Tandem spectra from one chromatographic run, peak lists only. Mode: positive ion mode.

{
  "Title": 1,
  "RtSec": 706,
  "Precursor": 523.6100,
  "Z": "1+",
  "ions": [[133.084, 52], [134.091, 45], [162.111, 44], [163.117, 467], [164.102, 43], [164.124, 601], [191.112, 60], [192.096, 49], [192.118, 52], [204.100, 103], [205.106, 774], [206.112, 1000], [207.118, 190], [223.139, 253], [224.145, 542], [504.597, 50], [505.606, 61]]
}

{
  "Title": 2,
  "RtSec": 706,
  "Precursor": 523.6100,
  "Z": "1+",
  "ions": [[162.987, 41], [205.129, 162], [206.100, 194], [207.117, 41], [223.195, 199], [224.149, 423], [490.718, 342], [491.595, 1000], [505.602, 248]]
}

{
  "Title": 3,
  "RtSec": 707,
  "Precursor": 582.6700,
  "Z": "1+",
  "ions": [[283.281, 119], [323.316, 144], [439.046, 161], [453.460, 173], [455.191, 211], [470.521, 116], [492.457, 136], [494.364, 136], [497.165, 346], [497.918, 142], [522.294, 474], [523.139, 428], [524.495, 697], [525.389, 263], [526.326, 434], [538.473, 267], [539.136, 201], [547.330, 262], [563.721, 332], [564.576, 626], [565.382, 1000], [573.642, 121]]
}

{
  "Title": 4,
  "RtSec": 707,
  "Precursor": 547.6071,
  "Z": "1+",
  "ions": [[529.385, 592], [530.418, 1000]]
}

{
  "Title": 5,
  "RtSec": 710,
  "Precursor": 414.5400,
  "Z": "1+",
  "ions": [[114.113, 41], [115.052, 1000]]
}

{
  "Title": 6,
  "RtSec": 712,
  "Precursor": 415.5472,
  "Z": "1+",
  "ions": [[115.049, 1000], [116.044, 72]]
}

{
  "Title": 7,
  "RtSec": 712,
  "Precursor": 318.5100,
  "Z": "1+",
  "ions": [[99.081, 82], [109.107, 57], [111.152, 1000], [137.143, 80], [147.175, 52], [153.066, 62], [157.089, 542], [166.812, 76], [169.186, 118], [174.173, 47], [187.203, 117], [198.061, 58], [218.221, 55], [233.203, 62], [243.233, 50], [248.733, 82], [260.272, 48], [274.306, 107], [282.054, 61], [283.267, 95], [300.362, 200], [301.194, 553]]
}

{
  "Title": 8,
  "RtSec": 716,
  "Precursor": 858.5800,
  "ions": [[505.285, 49], [507.460, 72], [587.181, 103], [730.435, 62], [732.435, 42], [746.397, 84], [772.968, 158], [773.782, 76], [798.370, 166], [799.276, 80], [800.311, 170], [801.491, 298], [802.495, 1000], [814.340, 48], [839.603, 50], [840.376, 139], [841.318, 113], [849.584, 74], [858.588, 629]]
}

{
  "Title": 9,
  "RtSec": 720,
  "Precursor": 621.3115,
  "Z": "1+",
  "ions": [[215.143, 40], [241.191, 86], [271.215, 139], [279.099, 48], [335.175, 174], [433.136, 50], [509.172, 335], [565.226, 1000], [621.317, 587]]
}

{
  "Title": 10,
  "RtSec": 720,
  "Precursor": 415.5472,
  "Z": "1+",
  "ions": [[115.073, 1000], [146.093, 105], [147.097, 57]]
}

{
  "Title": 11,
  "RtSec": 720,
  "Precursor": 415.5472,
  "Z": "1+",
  "ions": [[115.114, 1000]]
}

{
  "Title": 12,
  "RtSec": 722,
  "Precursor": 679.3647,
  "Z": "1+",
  "ions": [[285.309, 104], [373.294, 138], [442.442, 107], [536.301, 59], [541.412, 66], [549.438, 71], [551.098, 128], [579.125, 95], [585.443, 70], [591.434, 76], [595.002, 57], [597.020, 56], [618.635, 86], [619.476, 276], [621.228, 392], [635.151, 152], [644.355, 59], [647.569, 93], [651.486, 186], [656.522, 71], [661.398, 919], [662.550, 1000]]
}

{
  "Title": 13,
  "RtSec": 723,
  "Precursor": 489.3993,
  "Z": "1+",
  "ions": [[136.106, 42], [162.111, 194], [163.096, 44], [163.117, 653], [164.101, 48], [191.113, 71], [204.100, 56], [205.106, 1000], [206.112, 941], [223.139, 618], [428.373, 53], [429.379, 196]]
}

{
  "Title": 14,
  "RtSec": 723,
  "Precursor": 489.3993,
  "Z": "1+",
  "ions": [[163.132, 44], [205.111, 260], [206.124, 215], [222.199, 82], [223.140, 1000], [428.432, 84], [429.383, 212], [456.467, 315], [457.374, 768], [470.427, 134], [471.407, 184]]
}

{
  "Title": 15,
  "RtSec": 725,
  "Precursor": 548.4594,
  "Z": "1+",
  "ions": [[213.065, 200], [295.104, 144], [345.313, 213], [363.289, 145], [432.378, 194], [447.358, 123], [455.217, 137], [463.441, 145], [471.306, 329], [474.392, 243], [485.325, 222], [488.239, 280], [489.472, 155], [490.471, 716], [507.557, 144], [512.764, 323], [513.365, 158], [529.610, 318], [530.487, 1000], [531.420, 949], [539.885, 147], [542.942, 393]]
}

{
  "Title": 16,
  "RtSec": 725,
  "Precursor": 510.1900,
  "ions": [[223.052, 63], [224.056, 53], [237.080, 1000], [238.081, 352], [239.077, 758], [454.127, 79], [510.190, 138]]
}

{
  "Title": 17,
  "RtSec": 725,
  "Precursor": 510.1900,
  "ions": [[237.072, 124], [238.058, 53], [239.065, 114], [454.183, 54], [461.086, 1000]]
}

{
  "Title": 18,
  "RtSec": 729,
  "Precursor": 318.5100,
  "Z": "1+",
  "ions": [[99.115, 166], [111.152, 1000], [115.019, 83], [156.969, 827], [159.179, 148], [169.169, 96], [189.162, 86], [191.136, 220], [203.789, 86], [213.219, 139], [236.988, 77], [241.085, 76], [243.306, 229], [246.949, 79], [258.177, 72], [259.119, 139], [260.039, 93], [282.301, 123], [283.099, 130], [287.358, 162], [300.272, 360], [301.238, 873]]
}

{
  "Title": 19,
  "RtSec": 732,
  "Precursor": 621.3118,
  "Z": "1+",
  "ions": [[241.153, 89], [271.188, 139], [279.116, 47], [335.174, 178], [433.128, 50], [509.163, 334], [565.225, 1000], [621.305, 627]]
}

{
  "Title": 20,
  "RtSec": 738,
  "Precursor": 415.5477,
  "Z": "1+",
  "ions": [[115.038, 1000], [397.234, 43]]
}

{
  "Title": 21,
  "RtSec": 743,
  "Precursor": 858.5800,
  "ions": [[505.334, 187], [605.259, 213], [640.446, 338], [698.442, 187], [740.764, 222], [760.323, 197], [771.877, 213], [773.198, 716], [773.975, 310], [776.138, 359], [777.077, 297], [795.183, 292], [797.083, 266], [798.364, 623], [800.395, 652], [801.111, 209], [802.563, 474], [813.811, 252], [814.577, 201], [822.316, 317], [840.483, 1000], [841.198, 284]]
}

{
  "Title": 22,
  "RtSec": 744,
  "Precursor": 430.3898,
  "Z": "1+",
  "ions": [[156.104, 50], [174.132, 443], [297.300, 1000], [311.382, 50], [412.391, 104], [413.298, 50]]
}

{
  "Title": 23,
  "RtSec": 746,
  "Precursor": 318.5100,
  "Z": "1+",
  "ions": [[95.093, 581], [99.096, 212], [125.055, 135], [127.140, 371], [139.171, 89], [157.106, 498], [169.167, 142], [189.228, 229], [208.266, 91], [221.215, 88], [236.838, 95], [243.050, 252], [255.235, 148], [259.043, 129], [260.112, 99], [271.318, 93], [273.177, 151], [274.079, 105], [276.101, 109], [283.174, 112], [300.327, 303], [301.164, 1000]]
}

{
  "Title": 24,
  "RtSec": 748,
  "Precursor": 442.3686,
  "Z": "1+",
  "ions": [[219.243, 72], [257.125, 124], [306.316, 63], [309.252, 84], [313.236, 646], [315.207, 57], [355.083, 66], [357.089, 288], [358.217, 69], [367.039, 75], [367.867, 157], [369.201, 1000], [382.251, 286], [383.167, 191], [384.170, 180], [385.163, 151], [396.241, 59], [399.283, 151], [410.251, 84], [424.251, 361], [425.219, 485], [433.670, 69]]
}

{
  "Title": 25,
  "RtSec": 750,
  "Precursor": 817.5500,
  "ions": [[688.338, 1000], [744.374, 541], [757.107, 42], [799.472, 83], [800.492, 202]]
}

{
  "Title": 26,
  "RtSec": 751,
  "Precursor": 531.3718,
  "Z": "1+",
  "ions": [[255.107, 83], [291.323, 90], [311.180, 102], [341.266, 77], [367.198, 89], [373.136, 85], [385.170, 81], [401.216, 88], [443.233, 256], [445.881, 87], [456.661, 112], [457.299, 111], [471.171, 477], [473.283, 264], [475.229, 111], [485.317, 92], [487.065, 179], [495.149, 175], [499.254, 163], [513.228, 1000], [513.984, 168], [522.688, 135]]
}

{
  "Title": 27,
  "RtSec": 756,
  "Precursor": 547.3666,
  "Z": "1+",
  "ions": [[337.288, 401], [343.051, 64], [397.343, 61], [413.481, 71], [415.185, 65], [417.137, 103], [447.269, 67], [459.362, 157], [462.404, 92], [464.991, 73], [473.228, 78], [486.588, 77], [487.322, 224], [489.196, 252], [503.114, 108], [511.144, 139], [512.245, 80], [515.243, 129], [528.739, 259], [529.429, 977], [530.370, 1000], [538.597, 65]]
}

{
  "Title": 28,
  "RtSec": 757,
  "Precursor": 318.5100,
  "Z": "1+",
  "ions": [[97.115, 187], [99.116, 340], [101.096, 71], [111.122, 386], [112.136, 63], [125.112, 91], [157.038, 567], [169.221, 185], [191.107, 168], [243.160, 123], [255.198, 72], [257.078, 73], [258.164, 84], [259.162, 164], [261.198, 89], [263.296, 78], [273.231, 99], [274.984, 64], [283.214, 141], [300.126, 267], [301.138, 1000], [302.335, 79]]
}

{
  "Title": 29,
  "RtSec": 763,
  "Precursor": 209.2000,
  "ions": [[135.105, 112], [139.128, 295], [149.044, 396], [152.168, 125], [163.188, 91], [166.141, 76], [167.047, 362], [181.220, 79], [182.192, 258], [191.091, 1000], [192.107, 58]]
}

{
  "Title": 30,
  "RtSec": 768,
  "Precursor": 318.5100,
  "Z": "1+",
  "ions": [[99.097, 151], [109.099, 112], [115.149, 57], [127.080, 233], [143.124, 134], [155.124, 107], [157.113, 286], [165.089, 82], [169.121, 112], [219.273, 46], [231.158, 61], [243.081, 91], [255.007, 75], [259.064, 73], [261.133, 41], [262.973, 95], [274.021, 57], [283.155, 94], [301.155, 1000]]
}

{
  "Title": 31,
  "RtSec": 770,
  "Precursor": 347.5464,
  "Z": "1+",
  "ions": [[235.148, 48], [291.124, 1000], [292.133, 112], [329.241, 55]]
}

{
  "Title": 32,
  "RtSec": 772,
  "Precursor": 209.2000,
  "ions": [[100.131, 92], [124.111, 111], [139.072, 288], [149.026, 493], [151.154, 86], [153.054, 145], [167.030, 599], [181.221, 82], [191.022, 1000], [192.204, 240]]
}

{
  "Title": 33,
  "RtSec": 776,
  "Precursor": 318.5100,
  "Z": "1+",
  "ions": [[97.118, 111], [99.098, 232], [101.139, 86], [109.112, 89], [112.922, 61], [125.116, 59], [157.048, 493], [165.029, 56], [169.189, 174], [189.045, 41], [221.224, 56], [242.879, 60], [255.219, 74], [258.107, 50], [259.055, 67], [260.131, 51], [261.119, 49], [263.197, 125], [274.954, 51], [283.290, 93], [299.713, 41], [301.126, 1000]]
}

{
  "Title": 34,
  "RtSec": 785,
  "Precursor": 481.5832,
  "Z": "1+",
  "ions": [[120.081, 104], [121.087, 808], [181.109, 1000]]
}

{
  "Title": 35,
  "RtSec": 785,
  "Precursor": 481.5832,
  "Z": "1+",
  "ions": [[120.069, 50], [121.052, 256], [181.072, 1000], [420.671, 95], [449.529, 924], [463.463, 42]]
}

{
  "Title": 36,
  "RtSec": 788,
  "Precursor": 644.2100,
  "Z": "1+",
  "ions": [[222.974, 81], [224.960, 51], [357.137, 77], [371.141, 144], [372.371, 103], [373.172, 208], [445.135, 48], [447.092, 179], [459.265, 74], [514.188, 58], [558.937, 181], [560.015, 54], [562.387, 41], [584.052, 108], [585.218, 84], [586.126, 48], [593.514, 94], [595.020, 1000], [609.071, 186], [625.899, 119], [626.785, 213], [627.504, 652]]
}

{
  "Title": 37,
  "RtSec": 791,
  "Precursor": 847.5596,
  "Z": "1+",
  "ions": [[97.065, 49], [205.159, 210], [219.175, 1000], [334.176, 70], [552.345, 149], [770.515, 62]]
}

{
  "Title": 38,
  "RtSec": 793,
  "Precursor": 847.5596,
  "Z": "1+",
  "ions": [[219.167, 130], [552.334, 627], [580.210, 52], [770.533, 1000], [798.015, 56], [798.654, 85], [812.569, 45]]
}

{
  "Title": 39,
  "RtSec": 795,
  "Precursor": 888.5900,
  "ions": [[724.422, 281], [738.616, 364], [742.298, 257], [744.483, 262], [757.506, 281], [758.476, 440], [787.899, 390], [789.270, 288], [803.281, 806], [804.207, 551], [807.235, 279], [825.202, 326], [826.228, 349], [827.859, 231], [828.671, 431], [830.537, 328], [831.326, 504], [844.405, 356], [845.336, 556], [852.935, 422], [870.602, 1000], [871.444, 427]]
}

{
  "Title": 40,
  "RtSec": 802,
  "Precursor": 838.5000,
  "ions": [[152.007, 69], [164.007, 96], [219.175, 53], [241.157, 212], [270.184, 156], [370.175, 117], [382.174, 119], [402.164, 89], [561.282, 390], [600.341, 67], [601.350, 1000], [620.332, 73], [763.455, 54], [764.427, 40], [805.501, 246], [838.495, 375]]
}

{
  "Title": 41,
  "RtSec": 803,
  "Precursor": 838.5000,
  "ions": [[241.115, 54], [270.205, 107], [370.130, 76], [382.118, 241], [402.167, 42], [561.254, 908], [588.373, 170], [600.357, 474], [601.321, 1000], [602.279, 111], [620.286, 230], [763.356, 46], [764.513, 140], [781.489, 44], [782.431, 198], [792.540, 51], [805.517, 204], [810.495, 64], [820.539, 149]]
}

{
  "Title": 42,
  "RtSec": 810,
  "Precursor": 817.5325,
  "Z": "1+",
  "ions": [[283.020, 1000], [535.467, 302], [557.464, 270], [575.514, 50]]
}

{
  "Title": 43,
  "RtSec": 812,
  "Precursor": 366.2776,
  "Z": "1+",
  "ions": [[89.011, 62], [121.004, 1000], [211.191, 334], [229.212, 173], [348.249, 91]]
}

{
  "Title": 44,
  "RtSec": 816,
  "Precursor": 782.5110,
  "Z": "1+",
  "ions": [[219.175, 1000], [260.165, 501], [303.171, 248], [346.177, 347]]
}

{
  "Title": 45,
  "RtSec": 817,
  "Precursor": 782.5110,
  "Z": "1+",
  "ions": [[260.138, 348], [303.259, 77], [346.181, 300], [564.333, 1000]]
}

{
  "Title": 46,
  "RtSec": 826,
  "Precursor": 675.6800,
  "ions": [[184.074, 1000], [185.078, 285], [186.078, 144]]
}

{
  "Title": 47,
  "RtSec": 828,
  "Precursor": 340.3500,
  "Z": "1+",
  "ions": [[227.252, 45], [241.268, 63], [269.299, 50], [284.310, 40], [303.322, 43], [304.348, 429], [305.324, 473], [322.329, 860], [323.341, 1000]]
}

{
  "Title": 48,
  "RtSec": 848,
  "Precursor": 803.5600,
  "ions": [[203.210, 64], [204.222, 43], [219.171, 1000], [220.194, 744], [221.188, 184], [729.771, 64], [730.503, 160], [785.324, 161], [786.484, 939]]
}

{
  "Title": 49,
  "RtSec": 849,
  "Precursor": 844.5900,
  "ions": [[219.102, 49], [408.325, 80], [494.264, 62], [626.322, 136], [732.369, 87], [743.065, 41], [788.423, 1000], [800.106, 41], [826.607, 88], [827.508, 54], [844.588, 407]]
}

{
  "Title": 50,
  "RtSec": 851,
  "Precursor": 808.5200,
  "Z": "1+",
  "ions": [[152.007, 86], [153.011, 10], [219.175, 48], [220.178, 31], [241.157, 44], [242.160, 31], [370.175, 168], [371.178, 160], [372.181, 50], [588.344, 37], [589.346, 118], [590.348, 93], [808.516, 1000]]
}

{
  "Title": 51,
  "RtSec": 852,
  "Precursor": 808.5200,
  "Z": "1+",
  "ions": [[241.161, 16], [370.235, 84], [371.207, 77], [372.186, 19], [588.424, 84], [589.421, 216], [590.393, 131], [808.528, 1000]]
}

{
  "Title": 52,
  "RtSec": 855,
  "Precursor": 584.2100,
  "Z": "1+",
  "ions": [[237.080, 1000], [238.081, 328], [239.077, 507], [311.099, 57], [313.096, 51]]
}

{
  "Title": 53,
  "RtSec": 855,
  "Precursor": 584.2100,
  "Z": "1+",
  "ions": [[237.091, 168], [238.052, 58], [239.061, 108], [373.123, 46], [534.301, 129], [535.124, 1000]]
}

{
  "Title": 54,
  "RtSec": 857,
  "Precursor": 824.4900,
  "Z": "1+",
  "ions": [[227.095, 48], [387.289, 91], [519.289, 73], [520.204, 45], [549.286, 63], [604.364, 251], [605.356, 741], [606.345, 1000], [674.441, 41], [738.569, 64], [739.435, 60], [764.822, 56], [766.552, 111], [767.468, 270], [768.481, 398], [792.526, 44], [806.431, 81], [807.498, 63]]
}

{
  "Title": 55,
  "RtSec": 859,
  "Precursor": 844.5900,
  "ions": [[408.235, 489], [443.326, 401], [463.143, 234], [517.352, 407], [535.328, 512], [563.363, 863], [626.772, 283], [670.006, 262], [674.306, 259], [683.171, 240], [714.507, 401], [745.168, 296], [763.675, 424], [770.375, 286], [781.072, 1000], [786.594, 638], [787.425, 281], [800.669, 577], [806.396, 918], [808.436, 360], [809.217, 935], [825.126, 928]]
}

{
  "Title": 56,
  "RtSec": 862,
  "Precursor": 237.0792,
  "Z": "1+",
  "ions": [[104.135, 502], [137.129, 68], [138.150, 113], [149.109, 102], [151.033, 58], [153.198, 42], [177.190, 168], [179.113, 337], [180.162, 46], [181.127, 57], [191.111, 205], [193.040, 65], [195.146, 147], [201.245, 160], [205.159, 53], [218.129, 79], [219.136, 1000], [220.173, 290]]
}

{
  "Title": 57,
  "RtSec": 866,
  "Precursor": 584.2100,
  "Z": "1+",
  "ions": [[237.080, 1000], [238.081, 300], [239.077, 558], [311.099, 54], [313.096, 58]]
}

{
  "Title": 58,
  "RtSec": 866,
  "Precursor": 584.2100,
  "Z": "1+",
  "ions": [[237.046, 139], [238.064, 51], [239.034, 112], [373.145, 59], [534.364, 100], [535.098, 1000], [567.386, 62]]
}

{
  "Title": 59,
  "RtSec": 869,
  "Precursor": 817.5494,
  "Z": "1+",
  "ions": [[203.061, 45], [219.124, 1000], [576.014, 76], [632.156, 112], [688.259, 261], [743.451, 157], [744.401, 699], [799.494, 45], [800.684, 56]]
}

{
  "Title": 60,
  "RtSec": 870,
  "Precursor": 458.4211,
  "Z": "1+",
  "ions": [[156.144, 21], [174.165, 179], [325.342, 302], [440.425, 31], [458.417, 1000]]
}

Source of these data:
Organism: Homo sapiens
Acquired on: LTQ Velos ETD
Material: cerebrospinal fluid
Method: LC-MS/MS lipidomics, positive mode
Clinical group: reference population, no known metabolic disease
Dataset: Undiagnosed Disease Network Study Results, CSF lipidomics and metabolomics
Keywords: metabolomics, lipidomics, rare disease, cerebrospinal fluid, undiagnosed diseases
